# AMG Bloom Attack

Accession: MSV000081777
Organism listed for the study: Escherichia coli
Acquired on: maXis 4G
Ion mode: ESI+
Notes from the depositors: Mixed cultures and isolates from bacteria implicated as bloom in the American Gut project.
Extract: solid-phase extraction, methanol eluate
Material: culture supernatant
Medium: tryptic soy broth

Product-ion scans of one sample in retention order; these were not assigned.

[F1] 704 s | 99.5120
|m/z|Intensity|
|:---|:---|
|78.991|10.5|
|87.004|20.2|
|88.004|20.2|
|89.002|12.8|
|97.009|100.0|

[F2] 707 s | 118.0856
|m/z|Intensity|
|:---|:---|
|76.934|16.1|
|91.055|4.1|
|103.959|3.5|
|118.084|100.0|

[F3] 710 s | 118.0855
|m/z|Intensity|
|:---|:---|
|75.925|4.3|
|76.934|9.1|
|94.943|12.9|
|97.009|6.2|
|112.957|11.0|
|118.084|100.0|

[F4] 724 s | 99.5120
|m/z|Intensity|
|:---|:---|
|79.000|9.0|
|88.005|36.9|
|92.950|4.4|
|96.006|8.2|
|97.009|100.0|
|97.037|5.1|
|97.122|9.5|
|98.009|10.0|

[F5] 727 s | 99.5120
|m/z|Intensity|
|:---|:---|
|87.005|5.3|
|88.003|51.7|
|88.998|4.3|
|97.009|100.0|
|98.005|15.6|

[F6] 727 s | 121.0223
|m/z|Intensity|
|:---|:---|
|78.929|7.1|
|79.050|5.4|
|97.013|10.0|
|98.948|11.6|
|102.091|14.1|
|103.055|8.3|
|105.042|10.4|
|105.069|100.0|
|107.012|13.7|
|109.947|12.0|
|112.967|15.4|
|116.975|22.8|
|117.955|8.3|

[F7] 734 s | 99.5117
|m/z|Intensity|
|:---|:---|
|87.003|21.2|
|88.004|33.8|
|96.009|53.7|
|97.008|100.0|

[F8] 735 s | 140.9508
|m/z|Intensity|
|:---|:---|
|83.929|4.4|
|85.944|5.4|
|91.949|5.2|
|101.939|4.4|
|118.940|17.8|
|122.070|4.9|
|126.933|7.7|
|127.940|4.1|
|128.952|16.7|
|131.971|4.6|
|140.949|100.0|

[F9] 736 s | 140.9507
|m/z|Intensity|
|:---|:---|
|95.050|6.0|
|98.071|6.5|
|106.944|3.7|
|110.079|4.4|
|116.974|6.5|
|117.944|4.0|
|118.944|10.5|
|119.940|6.7|
|131.955|14.9|
|135.950|6.5|
|140.950|100.0|

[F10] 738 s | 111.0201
|m/z|Intensity|
|:---|:---|
|78.997|10.7|
|79.017|12.5|
|79.109|8.4|
|87.008|30.7|
|88.005|37.3|
|88.093|7.8|
|88.997|16.7|
|91.064|10.4|
|96.010|50.1|
|96.068|5.7|
|97.009|92.8|
|97.058|9.3|
|98.008|31.3|
|99.952|6.6|
|100.019|7.5|
|101.020|14.0|
|106.015|100.0|
|106.961|10.2|
|107.013|26.3|
|111.024|23.6|

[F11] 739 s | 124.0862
|m/z|Intensity|
|:---|:---|
|82.026|1.3|
|83.059|5.0|
|84.057|1.9|
|90.943|3.1|
|95.082|1.3|
|99.950|2.8|
|102.970|3.0|
|106.074|12.3|
|107.076|2.1|
|115.963|2.3|
|116.972|2.0|
|117.957|1.8|
|120.958|1.1|
|124.085|100.0|

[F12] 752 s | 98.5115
|m/z|Intensity|
|:---|:---|
|86.004|4.6|
|87.004|81.7|
|88.003|3.2|
|88.022|9.5|
|89.951|3.0|
|95.010|6.1|
|95.891|1.9|
|95.982|3.3|
|96.008|100.0|
|96.030|2.1|
|96.118|1.9|
|97.010|6.5|

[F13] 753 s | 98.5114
|m/z|Intensity|
|:---|:---|
|86.007|4.3|
|87.004|100.0|
|87.047|4.3|
|88.004|3.0|
|88.023|2.8|
|90.945|10.9|
|91.038|3.2|
|95.015|3.6|
|96.009|86.5|
|96.088|3.8|
|96.972|4.7|
|97.011|11.5|

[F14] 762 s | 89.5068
|m/z|Intensity|
|:---|:---|
|77.999|2.8|
|86.004|3.9|
|86.933|1.4|
|86.963|1.3|
|87.004|100.0|
|87.061|2.3|

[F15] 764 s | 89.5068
|m/z|Intensity|
|:---|:---|
|78.001|1.9|
|85.988|2.1|
|86.006|1.7|
|87.004|100.0|

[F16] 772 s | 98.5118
|m/z|Intensity|
|:---|:---|
|75.084|2.6|
|78.000|8.3|
|86.008|1.7|
|87.004|99.4|
|88.009|2.9|
|88.933|2.8|
|88.954|2.6|
|90.946|4.0|
|95.009|3.3|
|96.009|100.0|

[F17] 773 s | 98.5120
|m/z|Intensity|
|:---|:---|
|77.998|5.1|
|81.938|4.6|
|86.007|3.6|
|87.004|62.4|
|90.948|6.6|
|95.009|3.0|
|95.885|2.9|
|96.009|100.0|
|96.045|2.9|

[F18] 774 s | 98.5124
|m/z|Intensity|
|:---|:---|
|87.005|71.8|
|94.993|6.8|
|95.015|10.3|
|96.010|100.0|
|97.009|12.1|

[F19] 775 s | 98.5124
|m/z|Intensity|
|:---|:---|
|77.999|3.7|
|86.006|10.2|
|87.004|70.8|
|96.008|100.0|

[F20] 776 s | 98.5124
|m/z|Intensity|
|:---|:---|
|77.998|5.7|
|86.932|3.0|
|87.004|80.7|
|87.034|7.6|
|95.012|9.0|
|96.010|100.0|
|97.010|15.5|

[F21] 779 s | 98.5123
|m/z|Intensity|
|:---|:---|
|78.000|10.0|
|87.002|35.1|
|96.010|100.0|
|97.008|3.4|

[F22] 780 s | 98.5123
|m/z|Intensity|
|:---|:---|
|79.939|5.3|
|83.999|3.7|
|86.007|6.2|
|87.004|100.0|
|90.945|3.7|
|91.905|5.6|
|96.009|47.3|
